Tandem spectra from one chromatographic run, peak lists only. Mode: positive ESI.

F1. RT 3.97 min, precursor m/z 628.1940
major [>30%]: [355.0695 / 371.1014 / 628.1962]
moderate [10-30%]: [223.0636 / 266.9968 / 281.0487 / 341.0210 / 429.0890 / 445.1147]
minor [<10%]: [207.0312 / 238.1491 / 241.0728 / 297.0842 / 350.3363 / 414.2657 / 439.3385 / 445.1575 / 453.3471 / 553.4555 / 593.1559 / 593.1714 / 611.1694]

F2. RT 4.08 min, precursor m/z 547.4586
major [>30%]: [530.3416 / 530.4288 / 547.4576]
moderate [10-30%]: [474.2856]
minor [<10%]: [284.3352 / 285.3334 / 292.1943 / 404.2307 / 416.3226 / 417.2110 / 417.3366 / 418.2130 / 473.2763 / 512.4080 / 529.3859]

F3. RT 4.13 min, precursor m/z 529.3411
major [>30%]: [473.2816 / 529.3437]
moderate [10-30%]: [417.2206]
minor [<10%]: [139.1203 / 211.0532 / 255.2275 / 267.1227 / 284.3271 / 284.3408 / 285.3344 / 301.1383 / 361.1516 / 367.2388]

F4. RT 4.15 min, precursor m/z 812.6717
major [>30%]: [284.3301 / 812.6724]
moderate [10-30%]: [627.5315]
minor [<10%]: [184.0727 / 207.9993 / 341.2908 / 341.3116 / 391.2844 / 413.2578 / 529.3434 / 605.5408 / 605.5765 / 627.5886 / 752.3858 / 794.6891]

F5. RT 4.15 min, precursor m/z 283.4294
major [>30%]: [114.9605 / 152.0273]
moderate [10-30%]: [57.0715 / 71.0896 / 96.9488 / 102.9659 / 139.0184 / 162.9896 / 171.0248 / 208.0930 / 253.1669 / 265.1783]
minor [<10%]: [84.0831 / 116.0752 / 140.0650 / 140.0826 / 195.1114 / 209.1174 / 227.0783 / 247.1795]

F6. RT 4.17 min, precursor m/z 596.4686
major [>30%]: [284.3309]
moderate [10-30%]: [285.3335 / 596.4695]

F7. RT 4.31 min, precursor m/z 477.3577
major [>30%]: [59.0622 / 149.0195 / 229.1560 / 284.3287 / 285.3393 / 436.3039 / 459.4501 / 460.2764 / 460.3041]
moderate [10-30%]: [59.0718 / 81.0701 / 86.0712 / 89.1208 / 102.1245 / 149.0603 / 175.1112 / 203.1349 / 285.3318 / 394.1944 / 415.0101 / 417.2718 / 460.3658]

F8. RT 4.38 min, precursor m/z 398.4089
major [>30%]: [340.3563 / 398.4110]
moderate [10-30%]: [59.0623 / 381.3263 / 381.3695]
minor [<10%]: [57.0697 / 59.0704 / 88.1158 / 100.0737 / 102.1258 / 109.1019 / 173.0363 / 256.2546 / 285.3317 / 303.3051 / 338.3354 / 363.1969 / 380.3821 / 380.4033 / 381.2732 / 381.3509 / 381.3922]

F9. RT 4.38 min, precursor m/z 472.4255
major [>30%]: [413.2643 / 414.2711 / 437.3607 / 472.4214]
moderate [10-30%]: [102.1330 / 283.2600 / 409.3399 / 413.2853]
minor [<10%]: [102.1273 / 172.1151 / 414.2448 / 455.3861]

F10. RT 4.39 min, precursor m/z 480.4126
major [>30%]: [88.1130 / 89.1160 / 284.3327]
moderate [10-30%]: [167.9952 / 348.3227 / 357.0660 / 439.3102]
minor [<10%]: [71.0881 / 269.0011 / 281.0433 / 283.0574 / 297.0790 / 299.0967 / 325.2814 / 367.3647 / 372.9641 / 373.1023 / 393.3994 / 438.2038 / 445.4010 / 462.2460 / 462.2748]

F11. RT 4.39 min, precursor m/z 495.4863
major [>30%]: [413.2657 / 495.4883]
moderate [10-30%]: [477.4780]
minor [<10%]: [88.1146 / 284.3292 / 301.1417 / 308.3326 / 348.3236 / 349.3314 / 435.2342 / 437.4178 / 450.4494 / 477.2316 / 478.4661]

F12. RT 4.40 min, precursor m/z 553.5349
major [>30%]: [495.4856 / 536.4601]
moderate [10-30%]: [477.4742]
minor [<10%]: [59.0621 / 89.0606 / 133.0870 / 177.1126 / 178.1140 / 283.1758 / 284.1791 / 284.3348 / 342.3521 / 386.3692 / 460.4618 / 478.4595 / 495.5103 / 535.4612 / 536.3810]

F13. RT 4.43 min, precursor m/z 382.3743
major [>30%]: [364.3949]
moderate [10-30%]: [59.0625 / 102.1289 / 312.3253 / 365.3375]
minor [<10%]: [88.1130 / 103.1307 / 104.0692 / 281.1619 / 294.2792 / 296.9499 / 322.2946 / 322.3465 / 324.3267 / 336.3573 / 340.3253 / 347.2887 / 364.3179 / 364.3573 / 365.1981 / 365.2306 / 365.2868]

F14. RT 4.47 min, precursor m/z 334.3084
major [>30%]: [334.3068]
minor [<10%]: [99.0431 / 101.0556 / 133.1068 / 150.0964 / 276.1647 / 299.1972 / 299.2204 / 317.2077 / 317.2183 / 317.3038]

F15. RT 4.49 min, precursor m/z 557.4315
major [>30%]: [270.1069 / 284.3281 / 285.3357 / 371.2303 / 501.3327]
moderate [10-30%]: [139.1285 / 279.0891 / 295.1449 / 360.3169 / 377.2674 / 385.2756 / 399.3093 / 413.2792 / 497.2544 / 548.8869]

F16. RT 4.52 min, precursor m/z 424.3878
major [>30%]: [59.0639 / 366.3659 / 406.3913 / 407.3582]
moderate [10-30%]: [87.0562 / 146.1561 / 239.1461 / 323.2254 / 338.3500 / 352.3578 / 364.3421 / 368.2779 / 389.3692 / 407.2787 / 407.3329 / 407.3905]
minor [<10%]: [309.3211 / 312.2140 / 338.3282 / 378.3640 / 382.3817 / 391.2717]

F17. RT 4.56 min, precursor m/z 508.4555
major [>30%]: [491.4340 / 508.4575]
minor [<10%]: [89.0620 / 118.0839 / 118.1201 / 118.1248 / 133.0881 / 177.1088 / 230.2420 / 239.1472 / 270.3169 / 271.3219 / 450.4288 / 490.4548]

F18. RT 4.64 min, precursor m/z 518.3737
major [>30%]: [361.1936 / 417.2544 / 473.3184 / 518.3759]
moderate [10-30%]: [305.1297]
minor [<10%]: [249.0665]

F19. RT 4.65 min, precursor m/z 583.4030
major [>30%]: [111.0914 / 583.4062]
moderate [10-30%]: [271.3231]
minor [<10%]: [270.3083 / 270.3225 / 272.3199 / 285.3420 / 361.1874 / 417.2613 / 425.3265 / 479.2603 / 523.2823 / 542.3194 / 581.5433]

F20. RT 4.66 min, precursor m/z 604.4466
major [>30%]: [132.1376 / 326.3420 / 604.4468]
minor [<10%]: [115.0880 / 205.0875 / 279.1605 / 475.2979 / 587.4139]

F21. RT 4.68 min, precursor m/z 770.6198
major [>30%]: [298.3101 / 770.6258]
moderate [10-30%]: [473.3188]
minor [<10%]: [361.1953 / 417.2560 / 474.3223 / 475.3213]

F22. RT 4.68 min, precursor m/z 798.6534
major [>30%]: [326.3418 / 391.2834 / 798.6535]
moderate [10-30%]: [473.3178]
minor [<10%]: [149.0230 / 167.0344 / 184.0725 / 279.1595 / 324.3657 / 325.3660 / 326.2875 / 326.3809 / 361.1810 / 408.3105 / 417.2505 / 417.2729 / 780.5487 / 780.5856]

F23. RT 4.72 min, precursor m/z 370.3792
major [>30%]: [59.0624 / 370.3814]
moderate [10-30%]: [312.3247]
minor [<10%]: [135.1203 / 201.9573 / 282.3145 / 284.3131 / 302.1387 / 312.1910 / 312.3453 / 317.3332 / 323.3264 / 325.3267 / 334.3538 / 335.3299 / 352.3555 / 352.3810 / 352.4037 / 353.2776 / 353.3398]

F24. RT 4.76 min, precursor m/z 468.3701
major [>30%]: [410.3231 / 433.4120 / 468.3697]
moderate [10-30%]: [59.0638 / 133.0857 / 270.3179 / 283.1667 / 307.2577 / 451.4097]
minor [<10%]: [89.0559 / 170.0819 / 191.1006 / 198.0811 / 283.1871 / 362.3884 / 410.2921 / 410.4141 / 427.3173 / 450.3857 / 450.4501 / 451.3658 / 451.3852]

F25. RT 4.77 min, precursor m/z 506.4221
major [>30%]: [88.1127 / 489.3199 / 506.4218]
moderate [10-30%]: [321.1237 / 377.1775 / 377.1916 / 433.2461]
minor [<10%]: [116.1453 / 265.0583 / 270.3095 / 321.1075 / 326.3828 / 465.3228 / 488.4426 / 489.3473]

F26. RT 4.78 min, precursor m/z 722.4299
major [>30%]: [722.4247]
moderate [10-30%]: [102.1273]
minor [<10%]: [60.0838 / 133.0860 / 247.1963 / 442.3152 / 443.3116 / 621.3138 / 621.3344 / 662.3456 / 705.4545 / 705.4938]

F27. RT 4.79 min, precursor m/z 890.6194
major [>30%]: [270.3149 / 890.6156]
minor [<10%]: [830.5335]

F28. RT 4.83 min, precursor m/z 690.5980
major [>30%]: [300.3258 / 690.6042]
moderate [10-30%]: [299.3107 / 413.2631 / 575.5109]
minor [<10%]: [149.0266 / 270.3154 / 271.3193 / 284.3329 / 285.3276 / 298.3052 / 298.3401 / 299.3526 / 301.1449 / 364.3776 / 391.2876 / 575.4789 / 628.7804 / 672.5185 / 673.4146]

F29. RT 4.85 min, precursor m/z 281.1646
major [>30%]: [149.0233 / 150.0268 / 151.0275]
moderate [10-30%]: [207.0894 / 281.1638]
minor [<10%]: [121.0266 / 122.0318 / 123.0328 / 205.0845 / 206.0867]

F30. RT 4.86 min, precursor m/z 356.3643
major [>30%]: [59.0620 / 338.3785 / 339.3455]
moderate [10-30%]: [280.2992 / 286.2949 / 298.3089 / 304.3002 / 338.3441]
minor [<10%]: [58.0700 / 97.1029 / 129.1155 / 239.2377 / 252.2752 / 253.1484 / 254.2901 / 268.2725 / 285.2978 / 286.3067 / 296.2059 / 296.3287 / 322.3130 / 339.2960]

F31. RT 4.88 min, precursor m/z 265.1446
major [>30%]: [149.0243]
moderate [10-30%]: [205.0900 / 265.1414]
minor [<10%]: [93.0362 / 121.0269 / 145.0514 / 191.0725 / 204.9423 / 205.0710 / 223.1153 / 223.9781]

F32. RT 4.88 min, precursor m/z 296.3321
major [>30%]: [149.0227]
moderate [10-30%]: [205.0858 / 279.1592 / 296.3297]
minor [<10%]: [121.0289]

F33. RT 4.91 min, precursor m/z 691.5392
major [>30%]: [413.2666]
moderate [10-30%]: [301.1407 / 691.5420]
minor [<10%]: [184.0732 / 300.3264 / 301.3300]

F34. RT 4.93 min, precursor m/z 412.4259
major [>30%]: [412.4278]
moderate [10-30%]: [354.3729 / 395.3892]
minor [<10%]: [59.0624 / 125.0957 / 125.1021 / 284.2978 / 301.1432 / 324.3180 / 338.3395 / 338.3540 / 338.3716 / 354.3520 / 367.3692 / 371.1800 / 376.3755 / 377.3400 / 380.3620 / 394.3681 / 394.3958 / 395.3101 / 395.3474]

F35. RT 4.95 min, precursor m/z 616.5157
major [>30%]: [129.1023 / 279.1603 / 300.3260 / 338.3463 / 338.3746]
moderate [10-30%]: [87.0567 / 515.3287 / 599.4157]
minor [<10%]: [59.0606 / 87.0523 / 129.1415 / 130.0983 / 130.1071 / 130.1553 / 149.0251 / 313.2826 / 385.1612 / 467.4105 / 469.3586 / 496.0063 / 572.3068 / 599.4498]

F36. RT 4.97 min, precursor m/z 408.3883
major [>30%]: [149.0230 / 391.2842]
moderate [10-30%]: [167.0343]
minor [<10%]: [71.0857 / 261.1457 / 279.1577 / 408.3866]

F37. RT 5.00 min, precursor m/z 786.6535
major [>30%]: [300.3266 / 487.3344 / 786.6539]
moderate [10-30%]: [375.2090 / 431.2715]
minor [<10%]: [319.1458]

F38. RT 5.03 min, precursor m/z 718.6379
major [>30%]: [184.0727 / 300.3246 / 718.6354]
minor [<10%]: [185.0759 / 419.3217 / 603.5234 / 603.5457 / 700.5587]

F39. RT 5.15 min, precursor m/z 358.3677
major [>30%]: [340.3835]
moderate [10-30%]: [256.2998 / 272.2959 / 341.0952 / 341.3571]
minor [<10%]: [100.1146 / 254.2854 / 256.9631 / 338.3717 / 338.3877 / 339.3828]

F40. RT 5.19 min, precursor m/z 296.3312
major [>30%]: [149.0228]
moderate [10-30%]: [205.0851 / 279.1590 / 296.3307]
minor [<10%]: [121.0276]

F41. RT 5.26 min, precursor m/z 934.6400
major [>30%]: [934.6416]
moderate [10-30%]: [693.3611 / 749.4268]
minor [<10%]: [415.1760 / 471.2373 / 527.2997 / 563.2313 / 581.2387 / 583.3705 / 619.2891 / 637.3027 / 639.4263 / 675.3517 / 731.4145 / 787.4820 / 805.4889 / 843.5619 / 861.5491 / 861.5767 / 899.6082]

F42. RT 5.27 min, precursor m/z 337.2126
major [>30%]: [59.0624 / 337.2151]
minor [<10%]: [279.0969]

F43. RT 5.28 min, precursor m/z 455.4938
major [>30%]: [368.3884 / 414.2697 / 455.4941]
moderate [10-30%]: [88.1125]
minor [<10%]: [284.2919]

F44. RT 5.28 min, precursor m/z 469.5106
major [>30%]: [102.1266 / 353.2740 / 368.3900 / 469.5114]
moderate [10-30%]: [451.4557 / 452.3559 / 452.4084]
minor [<10%]: [59.0586 / 59.0693 / 88.1116 / 137.1297 / 191.1551 / 329.1821 / 382.4005 / 411.3936 / 434.4073 / 434.4367 / 452.3898]

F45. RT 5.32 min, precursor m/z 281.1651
major [>30%]: [149.0225 / 150.0254 / 151.0279]
moderate [10-30%]: [207.0915 / 281.1657]
minor [<10%]: [121.0288 / 122.0309 / 123.0319 / 205.0871 / 206.0873]

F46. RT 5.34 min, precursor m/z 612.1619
major [>30%]: [281.0510 / 297.0847 / 355.0692 / 612.1702]
moderate [10-30%]: [207.0316 / 223.0611 / 266.9868 / 487.0591 / 594.5134 / 595.1106]
minor [<10%]: [137.1017 / 292.2038 / 301.1427 / 357.0704 / 371.0849 / 373.0751 / 428.9746 / 594.4807 / 595.4412]

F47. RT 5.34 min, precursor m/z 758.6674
major [>30%]: [184.0715 / 312.3629 / 368.3895 / 573.4859]
minor [<10%]: [149.0246 / 284.2874 / 340.3869 / 367.2381 / 367.2498 / 368.3338 / 368.4336 / 391.2795 / 419.3182 / 617.4474 / 617.5159 / 700.5040 / 741.3852]

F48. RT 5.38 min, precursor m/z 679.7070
major [>30%]: [340.3569 / 679.7079]
minor [<10%]: [184.0720 / 312.3583 / 368.3839]

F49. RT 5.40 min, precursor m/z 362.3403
major [>30%]: [362.3431]
moderate [10-30%]: [327.2514]
minor [<10%]: [71.0875 / 77.0357 / 133.1024 / 164.0775 / 253.2504 / 260.9665 / 277.2089 / 291.2286 / 295.2326 / 302.1488 / 309.2396 / 309.2565 / 320.2162 / 327.2131 / 327.2986 / 345.1606 / 345.2039 / 345.2524 / 345.2715 / 345.2923]

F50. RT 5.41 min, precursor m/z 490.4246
major [>30%]: [165.0923 / 417.2527 / 429.3715 / 473.3083]
moderate [10-30%]: [100.1111 / 361.1984 / 473.3380]
minor [<10%]: [59.0669 / 159.1112]

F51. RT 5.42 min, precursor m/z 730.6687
major [>30%]: [312.3607 / 340.3913]
moderate [10-30%]: [339.2837 / 730.6691]
minor [<10%]: [184.0703 / 185.0746 / 340.3503 / 341.3011 / 391.2717 / 654.5161 / 654.5422 / 671.4604]

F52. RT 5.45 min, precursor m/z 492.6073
major [>30%]: [102.1277]
moderate [10-30%]: [312.3627 / 492.6031]
minor [<10%]: [60.0824 / 149.0234 / 363.1714 / 363.1971 / 391.2841 / 419.2387 / 429.3835 / 434.4044 / 475.2858 / 475.3123 / 475.3558]

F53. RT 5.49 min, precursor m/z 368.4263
major [>30%]: [282.3148 / 326.3411]
moderate [10-30%]: [308.3306 / 368.4214]
minor [<10%]: [298.3095 / 312.3263]

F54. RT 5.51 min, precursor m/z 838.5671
major [>30%]: [561.5203 / 649.5178 / 653.5425 / 821.5446]
moderate [10-30%]: [312.3617 / 495.4040 / 652.5257 / 780.5481 / 804.5296 / 821.6026]
minor [<10%]: [358.3287 / 469.2401 / 495.3864 / 561.5475 / 651.5288 / 651.5594 / 680.4409 / 751.4799 / 751.5098 / 780.6594 / 803.5298 / 804.5547]

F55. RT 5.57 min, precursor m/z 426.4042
major [>30%]: [59.0620 / 282.3182 / 368.3540 / 368.3904 / 408.4266 / 409.4042]
moderate [10-30%]: [59.0694 / 71.0877 / 282.2229 / 296.3374 / 298.3145 / 354.3646 / 370.3777 / 391.3863 / 408.4004 / 408.4521]
minor [<10%]: [88.1138 / 111.0783 / 284.2932 / 336.3520 / 340.3573 / 343.1996]

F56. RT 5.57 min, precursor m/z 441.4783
major [>30%]: [88.1125 / 441.4745]
moderate [10-30%]: [354.3729]
minor [<10%]: [383.4167]

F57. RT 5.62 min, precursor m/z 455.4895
major [>30%]: [102.1283 / 354.3731 / 414.2697 / 455.4955]
moderate [10-30%]: [382.3999]
minor [<10%]: [59.0632 / 88.1135 / 283.2889 / 284.2924 / 302.1432 / 325.3590 / 355.3802 / 356.3807 / 368.3826 / 397.2948 / 437.4034]

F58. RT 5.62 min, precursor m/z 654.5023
major [>30%]: [301.1407 / 654.5032]
minor [<10%]: [312.3684 / 326.3811 / 354.3746 / 355.3775 / 376.3562]

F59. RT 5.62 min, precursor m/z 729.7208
major [>30%]: [376.3513 / 549.5425 / 711.5974]
moderate [10-30%]: [184.0723 / 264.2667 / 265.2719 / 531.5344]
minor [<10%]: [185.0762 / 338.3799 / 548.5432 / 567.5549]

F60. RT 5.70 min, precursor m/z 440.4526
major [>30%]: [296.3300 / 440.4541]
moderate [10-30%]: [125.0951 / 382.4039 / 423.4223]
minor [<10%]: [57.0731 / 58.0680 / 59.0619 / 69.0731 / 115.0786 / 180.9768 / 282.3085 / 284.2928 / 298.3088 / 326.3494 / 352.3656 / 354.3772 / 408.4200 / 422.3890 / 422.4117 / 422.4406 / 423.2238]

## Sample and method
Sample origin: Mus musculus
Material: sciatic nerve
Treatment: high-fat diet, diet reversed to control
Strain: C57BL/6
Time: 24 weeks of age
Project: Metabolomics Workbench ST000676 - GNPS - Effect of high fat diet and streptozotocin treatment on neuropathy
